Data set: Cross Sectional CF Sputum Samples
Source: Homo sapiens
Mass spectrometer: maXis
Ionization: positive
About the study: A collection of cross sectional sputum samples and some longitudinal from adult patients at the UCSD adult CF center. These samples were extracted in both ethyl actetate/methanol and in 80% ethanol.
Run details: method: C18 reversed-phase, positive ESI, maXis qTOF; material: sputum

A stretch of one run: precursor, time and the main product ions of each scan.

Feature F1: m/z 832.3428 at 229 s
# mz I(rel)
1 86.0945 95
2 137.0811 89
3 228.0934 96
4 229.1539 999
5 230.1563 158
6 244.0845 100
7 279.1646 89
8 343.0945 100
9 375.3112 96
10 440.1896 111
11 580.2291 90
12 678.3250 93
13 691.8324 117
14 830.4319 102

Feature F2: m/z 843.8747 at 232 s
# mz I(rel)
1 136.1190 113
2 204.0957 105
3 229.1539 999
4 230.1562 126
5 245.0776 132
6 470.2784 111
7 523.2787 116
8 584.7046 114
9 608.3243 110
10 640.1742 106
11 783.8548 111
12 811.8851 128
13 840.4135 113
14 843.8792 137

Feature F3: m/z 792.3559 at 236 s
# mz I(rel)
1 215.1352 91
2 229.1525 999
3 230.1585 107
4 231.1637 88
5 263.1350 107
6 283.1640 87
7 397.0048 90
8 447.2487 102
9 545.2780 97
10 559.2396 95
11 583.2505 113
12 699.2335 95
13 788.3731 128
14 789.9213 96

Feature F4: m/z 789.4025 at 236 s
# mz I(rel)
1 209.1648 141
2 229.1524 999
3 261.1508 143
4 279.1308 137
5 394.1975 160
6 466.9515 137
7 518.2699 164
8 573.7384 145
9 608.3189 160
10 628.3390 179
11 659.6696 139
12 674.8141 139
13 690.6393 162
14 787.0577 150

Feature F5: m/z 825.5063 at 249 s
# mz I(rel)
1 104.0544 184
2 186.9815 149
3 227.1712 203
4 284.1241 166
5 301.1497 143
6 357.2101 150
7 369.2068 199
8 397.2052 248
9 477.1911 203
10 486.2521 999
11 487.2545 267
12 576.1743 150
13 599.3420 173
14 825.4987 245

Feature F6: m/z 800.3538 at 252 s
# mz I(rel)
1 166.0903 165
2 194.9591 172
3 215.1414 203
4 223.1010 160
5 229.1546 999
6 230.1554 284
7 242.1502 200
8 270.1737 160
9 431.1480 157
10 584.2101 174
11 681.2426 174
12 696.3675 174
13 700.2626 167
14 798.3160 212

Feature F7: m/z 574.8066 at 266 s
# mz I(rel)
1 118.0876 489
2 138.0767 320
3 173.1288 359
4 186.0804 334
5 263.1334 310
6 312.1576 331
7 351.6922 440
8 379.2318 584
9 397.2471 999
10 425.2336 376
11 426.2398 415
12 525.2792 478
13 525.7709 517
14 574.8107 732

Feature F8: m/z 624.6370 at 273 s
# mz I(rel)
1 157.0970 315
2 167.0841 217
3 185.0933 231
4 187.1425 999
5 188.1464 292
6 201.1208 231
7 215.1384 341
8 233.0993 213
9 248.1088 213
10 270.1483 248
11 302.1685 193
12 371.1929 203
13 387.2549 162
14 622.0347 477

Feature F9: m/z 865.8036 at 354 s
# mz I(rel)
1 227.1784 100
2 229.1332 81
3 274.2010 105
4 292.0984 81
5 353.9079 93
6 397.0131 95
7 437.2007 166
8 453.1682 999
9 454.1656 130
10 455.1695 140
11 466.9390 95
12 603.5435 97
13 614.6313 93
14 634.9639 83

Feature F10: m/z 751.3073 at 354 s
# mz I(rel)
1 93.0449 132
2 128.0775 121
3 134.0903 127
4 136.0727 144
5 186.0830 127
6 199.1869 162
7 219.1074 216
8 299.1634 125
9 336.2064 121
10 337.1000 227
11 437.1288 127
12 437.1916 999
13 438.1943 222
14 439.1921 118

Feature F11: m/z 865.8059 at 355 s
# mz I(rel)
1 168.0366 76
2 187.1420 76
3 223.1097 84
4 293.2853 74
5 437.1902 197
6 437.9063 100
7 438.2043 133
8 453.1680 999
9 454.1767 166
10 542.0616 75
11 618.2886 76
12 635.8107 104
13 693.4062 84
14 747.7742 75

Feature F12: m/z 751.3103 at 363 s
# mz I(rel)
1 120.0700 96
2 136.0716 126
3 186.0899 70
4 187.1407 151
5 214.1509 74
6 215.1441 142
7 227.1273 71
8 228.9676 70
9 251.2576 70
10 283.1268 104
11 437.1924 999
12 437.2494 148
13 438.1960 379
14 439.2080 99
